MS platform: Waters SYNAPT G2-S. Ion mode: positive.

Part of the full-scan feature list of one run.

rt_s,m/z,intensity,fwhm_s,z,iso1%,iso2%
517,189.115,2.2e2,60,-,-,-
517,167.986,1.9e2,32,-,-,-
521,517.336,1.2e3,20,-,-,-
521,581.335,9.1e2,20,-,-,-
521,317.209,8.1e2,23,-,-,-
521,386.185,2.7e2,41,-,-,-
526,277.214,1.2e3,20,-,-,-
526,351.154,8.1e2,13,-,-,-
526,507.296,6.6e2,40,-,-,-
526,551.434,5.7e2,25,-,-,-
526,322.867,3.0e2,45,-,-,-
529,300.883,5.6e2,25,-,-,-
529,226.160,3.7e2,109,-,-,-
529,526.839,3.6e2,20,-,-,-
534,482.813,6.5e2,20,-,-,-
534,300.886,5.0e2,81,-,-,-
534,351.255,2.6e2,48,-,-,-
534,378.824,2.5e2,53,-,-,-
537,550.430,1.1e3,28,-,-,-
537,766.532,1.1e3,20,-,-,-
537,345.239,1.0e3,33,-,-,-
537,343.222,9.6e2,17,-,-,-
537,431.278,6.3e2,17,-,-,-
537,429.322,5.1e2,25,-,-,-
537,409.266,5.1e2,32,-,-,-
537,660.799,3.6e2,60,-,-,-
537,164.930,2.4e2,45,-,-,-
542,551.355,1.2e3,15,-,-,-
542,291.229,1.0e3,44,-,-,-
542,271.154,7.5e2,40,-,-,-
542,350.267,5.3e2,17,-,-,-
542,222.909,3.2e2,45,-,-,-
542,843.744,3.1e2,52,-,-,-
546,363.252,1.8e3,20,-,-,-
546,399.214,9.0e2,20,-,-,-
546,619.439,8.0e2,40,-,-,-
546,751.514,4.1e2,37,-,-,-
546,310.834,3.8e2,56,-,-,-
546,577.373,3.5e2,37,-,-,-
549,533.347,6.6e2,15,-,-,-
549,104.071,4.0e2,84,-,-,-
549,193.131,3.6e2,119,-,-,-
549,796.775,3.6e2,37,-,-,-
549,556.859,3.2e2,43,-,-,-
549,241.178,3.1e2,139,-,-,-
549,838.839,3.1e2,48,-,-,-
554,575.413,8.6e2,35,-,-,-
554,489.321,7.7e2,17,-,-,-
554,707.489,7.5e2,36,-,-,-
554,135.004,6.4e2,61,-,-,-
554,242.848,5.8e2,76,-,-,-
554,770.848,5.2e2,71,-,-,-
554,456.838,4.8e2,73,-,-,-
554,307.226,4.7e2,45,-,-,-
554,488.872,3.5e2,49,-,-,-
554,291.157,3.4e2,132,-,-,-
554,134.071,3.2e2,48,-,-,-
554,284.817,3.1e2,40,-,-,-
558,517.371,1.2e3,23,-,-,-
558,320.864,1.2e3,64,-,-,-
558,305.247,1.1e3,37,-,-,-
558,128.954,6.9e2,43,-,-,-
558,151.097,5.8e2,25,-,-,-
558,220.112,5.5e2,145,-,-,-
558,279.157,3.5e2,80,-,-,-
558,339.158,3.4e2,23,-,-,-
558,592.812,3.0e2,88,-,-,-
558,290.074,3.0e2,37,-,-,-
562,166.084,1.3e3,112,-,-,-
562,531.390,1.3e3,28,-,-,-
562,518.341,6.6e2,20,-,-,-
562,239.090,6.2e2,25,-,-,-
562,200.863,6.1e2,81,-,-,-
562,136.049,4.4e2,61,-,-,-
562,307.223,4.4e2,28,-,-,-
562,227.126,4.3e2,56,-,-,-
562,634.871,4.3e2,61,-,-,-
562,815.707,4.0e2,35,-,-,-
562,160.097,3.6e2,45,-,-,-
562,325.199,3.3e2,64,-,-,-
562,270.979,3.2e2,33,-,-,-
562,136.076,3.2e2,25,-,-,-
562,280.098,2.9e2,28,-,-,-
562,329.212,2.8e2,52,-,-,-
562,317.208,2.5e2,48,-,-,-
566,171.100,1.4e3,69,-,-,-
566,829.666,1.4e3,88,-,-,-
566,187.126,1.0e3,132,-,-,-
566,841.714,8.3e2,20,-,-,-
566,236.167,7.6e2,96,-,-,-
566,319.261,7.0e2,20,-,-,-
566,233.079,7.0e2,81,-,-,-
566,378.900,6.1e2,56,-,-,-
566,261.146,4.8e2,69,-,-,-
566,383.184,4.6e2,40,-,-,-
566,251.126,4.5e2,104,-,-,-
566,391.280,4.1e2,32,-,-,-
566,138.056,3.9e2,25,-,-,-
566,524.825,3.8e2,68,-,-,-
566,126.078,3.2e2,43,-,-,-
566,262.180,3.0e2,31,-,-,-
566,351.251,2.6e2,28,-,-,-
566,291.193,2.2e2,32,-,-,-
566,172.152,2.1e2,28,-,-,-
570,199.181,1.1e3,104,-,-,-
570,201.074,1.1e3,131,-,-,-
570,373.233,9.6e2,12,-,-,-
570,114.067,9.2e2,84,-,-,-
570,216.923,8.7e2,68,-,-,-
570,331.209,7.8e2,132,-,-,-
570,352.899,6.8e2,92,-,-,-
570,327.230,6.0e2,43,-,-,-
570,339.249,4.9e2,49,-,-,-
570,245.137,4.7e2,123,-,-,-
570,305.155,4.5e2,64,-,-,-
570,229.105,4.4e2,56,-,-,-
570,195.123,4.3e2,48,-,-,-
570,136.022,4.2e2,28,-,-,-
570,315.184,3.5e2,32,-,-,-
570,304.300,3.5e2,104,-,-,-
570,268.851,3.3e2,98,-,-,-
570,405.171,2.3e2,52,-,-,-
570,272.192,2.1e2,44,-,-,-
570,214.253,1.8e2,28,-,-,-
574,430.913,1.7e3,104,-,-,-
574,252.877,1.1e3,109,-,-,-
574,388.854,5.5e2,44,-,-,-
574,185.890,4.9e2,109,-,-,-
574,354.284,4.5e2,44,-,-,-
574,106.951,4.0e2,79,-,-,-
574,692.831,2.8e2,36,-,-,-
574,375.219,2.7e2,56,-,-,-
574,295.152,2.5e2,28,-,-,-
574,237.109,2.5e2,80,-,-,-
574,336.838,2.0e2,64,-,-,-
577,255.121,5.4e2,72,-,-,-
577,302.079,5.4e2,36,-,-,-
577,221.115,4.9e2,53,-,-,-
577,333.275,3.8e2,33,-,-,-
577,329.229,3.5e2,107,-,-,-
577,289.126,3.4e2,48,-,-,-
577,136.088,3.0e2,51,-,-,-
577,153.065,3.0e2,92,-,-,-
577,175.085,2.7e2,36,-,-,-
577,122.072,2.4e2,75,-,-,-
577,456.840,2.2e2,67,-,-,-
582,282.222,1.6e3,20,-,-,-
582,301.075,1.4e3,135,-,-,-
582,271.188,8.2e2,117,-,-,-
582,259.115,6.2e2,28,-,-,-
582,498.900,5.9e2,73,-,-,-
582,163.099,5.7e2,51,-,-,-
582,624.846,4.4e2,81,-,-,-
582,294.938,4.1e2,131,-,-,-
582,151.123,3.9e2,135,-,-,-
582,151.087,3.6e2,63,-,-,-
582,308.208,2.9e2,109,-,-,-
582,816.698,2.5e2,40,-,-,-
582,436.858,2.0e2,48,-,-,-
586,247.167,6.4e2,262,-,-,-
586,258.280,4.2e2,87,-,-,-
586,128.955,4.1e2,60,-,-,-
586,803.644,3.6e2,64,-,-,-
586,167.081,3.2e2,72,-,-,-
586,807.717,2.8e2,16,-,-,-
586,650.848,1.7e2,31,-,-,-
590,261.110,1.6e3,164,-,-,-
590,243.121,1.0e3,79,-,-,-
590,271.152,9.1e2,154,-,-,-
590,213.146,9.1e2,51,-,-,-
590,545.402,9.0e2,16,-,-,-
590,301.162,7.3e2,127,-,-,-
590,250.179,6.8e2,20,-,-,-
590,317.136,6.2e2,81,-,-,-
590,224.030,6.1e2,92,-,-,-
590,420.885,5.9e2,56,-,-,-
590,782.706,5.8e2,72,-,-,-
590,350.254,5.5e2,95,1,35,-
590,399.309,4.5e2,20,-,-,-
590,373.220,4.3e2,76,-,-,-
590,831.664,3.7e2,72,-,-,-
590,174.938,3.6e2,135,-,-,-
590,611.187,3.0e2,33,-,-,-
590,361.147,2.9e2,123,-,-,-
590,154.097,2.8e2,28,-,-,-
590,756.692,2.8e2,80,-,-,-
590,192.113,2.5e2,60,-,-,-
590,841.672,2.5e2,76,1,62,-
590,826.698,2.5e2,44,-,-,-
590,760.821,2.2e2,76,-,-,-
590,716.660,2.1e2,44,-,-,-
594,501.376,1.2e3,16,-,-,-
594,815.699,1.2e3,28,-,-,-
594,185.115,8.7e2,23,-,-,-
594,393.300,7.6e2,16,-,-,-
594,230.248,6.5e2,131,-,-,-
594,835.757,5.1e2,13,-,-,-
594,287.146,4.3e2,115,-,-,-
594,827.705,3.9e2,28,-,-,-
594,132.079,3.8e2,69,-,-,-
